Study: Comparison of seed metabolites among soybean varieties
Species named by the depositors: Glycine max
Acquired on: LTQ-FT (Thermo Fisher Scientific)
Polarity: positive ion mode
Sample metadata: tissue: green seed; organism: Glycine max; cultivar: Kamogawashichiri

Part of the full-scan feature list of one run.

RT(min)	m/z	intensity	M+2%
53.26	380.042	1.3e3	-
53.26	1140.568	1.2e3	-
53.30	822.536	1.4e3	-
53.30	1119.641	8.5e2	-
53.34	1103.719	2.7e3	-
53.34	435.775	1.6e3	-
53.34	1124.826	1.3e3	-
53.34	1125.515	1.1e3	-
53.39	1123.736	3.5e3	-
53.39	872.630	3.0e3	-
53.39	810.943	9.0e2	-
53.43	885.533	1.3e3	-
53.43	1132.799	1.0e3	-
53.43	378.052	1.0e3	-
53.43	236.179	9.5e2	-
53.43	379.031	8.6e2	-
53.47	1140.702	1.9e3	-
53.47	1123.865	9.1e2	-
53.47	1123.902	8.7e2	-
53.47	435.792	8.3e2	-
53.52	1125.683	7.1e3	-
53.52	378.016	3.0e3	-
53.52	308.001	1.6e3	-
53.52	1102.581	1.0e3	-
53.56	872.653	1.1e3	-
53.56	380.027	9.6e2	-
53.56	897.604	8.3e2	-
53.61	810.440	1.1e3	-
53.61	1118.862	1.1e3	-
53.61	810.873	9.8e2	-
53.65	377.041	2.9e3	-
53.69	1123.758	4.1e3	-
53.69	378.030	2.3e3	-
53.69	680.481	1.6e3	-
53.69	304.641	1.1e3	-
53.74	378.038	3.6e3	-
53.74	1124.740	2.8e3	-
53.74	1125.716	2.4e3	-
53.74	1119.600	1.3e3	-
53.74	550.829	9.2e2	-
53.80	1038.484	2.1e3	-
53.80	1118.649	9.9e2	-
53.80	189.015	9.2e2	-
53.84	811.919	1.1e3	-
53.84	1141.707	9.9e2	-
53.89	1123.509	3.7e3	-
53.89	1123.819	2.4e3	-
53.89	1124.595	2.3e3	-
53.89	1124.789	2.1e3	-
53.89	899.634	1.3e3	-
53.89	282.273	1.2e3	-
53.89	561.842	1.1e3	-
53.89	1123.433	1.1e3	-
53.89	1102.639	8.9e2	-
53.89	1139.781	8.8e2	-
53.93	378.016	2.2e3	-
53.93	561.833	9.2e2	-
53.93	810.460	8.6e2	-
53.97	897.628	6.6e3	-
53.97	282.282	2.7e3	-
53.97	1040.479	2.0e3	-
53.97	694.496	1.9e3	-
54.02	283.282	3.2e3	-
54.02	282.285	1.8e3	-
54.02	1102.613	1.3e3	-
54.02	1039.488	1.2e3	-
54.02	607.265	1.0e3	-
54.06	1124.741	2.3e3	-
54.06	703.510	1.5e3	-
54.06	1125.560	1.1e3	-
54.10	898.631	3.3e3	-
54.10	282.268	1.5e3	-
54.10	282.270	1.2e3	-
54.10	117.589	1.1e3	-
54.10	1123.901	8.8e2	-
54.14	1139.699	2.5e3	-
54.14	1041.485	1.3e3	-
54.19	609.296	1.7e3	-
54.19	872.654	1.1e3	-
54.23	376.019	2.2e3	-
54.23	764.539	2.1e3	-
54.23	609.228	8.9e2	-
54.27	378.016	2.2e3	-
54.27	540.612	1.2e3	-
54.27	789.515	1.1e3	-
54.27	380.026	8.9e2	-
54.32	806.542	1.7e3	-
54.32	810.393	1.1e3	-
54.32	1123.791	1.1e3	-
54.37	1132.663	1.3e3	-
54.46	583.415	3.5e3	-
54.46	593.276	3.4e3	-
54.46	469.354	2.1e3	-
54.50	1119.783	1.4e3	-
54.50	1119.816	1.0e3	-
54.50	378.051	8.3e2	-
54.55	593.252	8.8e2	-
54.59	376.019	2.1e3	-
54.59	1101.605	1.2e3	-
54.64	1132.833	2.1e3	-
54.64	714.573	1.7e3	-
54.64	714.483	1.4e3	-
54.64	885.584	9.2e2	-
54.68	1118.817	2.3e3	-
54.68	714.518	2.3e3	-
54.68	1104.706	1.8e3	-
54.68	1120.756	1.4e3	-
54.68	380.022	1.4e3	-
54.68	1118.549	1.3e3	-
54.68	1133.616	1.3e3	-
54.68	561.835	1.0e3	-
54.68	377.031	8.6e2	-
54.68	873.663	8.6e2	-
54.73	885.553	5.4e3	24
54.73	1135.750	2.0e3	-
54.73	1132.654	2.0e3	-
54.73	1134.711	1.5e3	-
54.73	1132.568	1.2e3	-
54.73	1132.879	9.8e2	-
54.73	793.525	9.5e2	-
54.73	1119.630	9.0e2	-
54.77	188.017	1.2e3	-
54.77	1134.698	1.1e3	-
54.77	686.483	1.1e3	-
54.77	614.500	1.0e3	-
54.82	1489.080	1.5e3	-
54.82	792.478	1.1e3	-
54.82	715.522	1.0e3	-
54.87	793.566	6.6e3	-
54.87	613.508	1.7e3	-
54.87	614.461	1.1e3	-
54.87	845.590	9.5e2	-
54.87	792.589	9.4e2	-
54.91	807.582	2.5e3	-
54.91	775.495	1.0e3	-
54.96	775.536	6.9e3	16
54.96	1146.756	2.3e3	-
54.96	699.596	1.3e3	-
54.96	1383.808	1.2e3	-
54.96	792.500	1.1e3	-
55.00	613.496	2.6e3	-
55.00	613.458	2.5e3	-
55.00	613.471	1.7e3	-
55.00	654.510	1.3e3	-
55.00	885.529	1.2e3	-
55.00	710.484	1.0e3	-
55.00	740.523	1.0e3	-
55.00	613.446	9.4e2	-
55.00	306.735	8.4e2	-
55.05	806.579	4.7e3	-
55.05	1132.792	2.9e3	-
55.05	794.569	1.8e3	-
55.05	792.520	1.6e3	-
55.05	871.651	1.4e3	-
55.05	872.503	1.4e3	-
55.05	1118.655	1.2e3	-
55.05	607.265	9.6e2	-
55.05	1121.732	8.8e2	-
55.05	1119.814	8.3e2	-
55.09	376.019	2.0e3	-
55.09	376.048	1.5e3	-
55.09	873.633	1.2e3	-
55.09	1118.628	1.1e3	-
55.09	1134.798	9.2e2	-
55.14	188.017	1.1e3	-
55.18	583.415	3.2e3	-
55.18	797.517	1.4e3	-
55.18	1141.616	1.1e3	-
55.32	378.016	2.2e3	-
55.32	1102.640	1.1e3	-
55.32	1125.768	8.4e2	-
55.37	1123.589	2.6e3	-
55.37	1142.661	2.0e3	-
55.37	378.029	1.9e3	-
55.41	1139.700	2.4e3	32
55.41	609.267	1.2e3	-
55.41	1120.697	1.1e3	-
55.41	1102.582	9.9e2	-
55.41	561.837	9.8e2	-
55.46	1140.570	1.1e3	-
55.50	710.484	1.1e3	-
55.55	1140.617	2.1e3	-
55.55	1126.687	2.0e3	-
55.55	376.047	1.2e3	-
55.55	810.371	9.7e2	-
55.55	189.015	8.8e2	-
55.59	1125.714	2.2e3	-
55.59	304.635	1.1e3	-
55.59	609.229	9.4e2	-
55.63	1124.557	2.4e3	-
55.63	236.185	2.3e3	-
55.63	1139.568	1.6e3	-
55.63	1124.823	1.3e3	-
55.68	702.507	2.6e3	-
55.68	377.041	2.2e3	-
55.68	435.775	1.1e3	-
55.68	567.420	8.5e2	-
55.72	561.842	9.4e2	-
55.72	1123.897	8.9e2	-
55.76	235.177	2.5e3	-
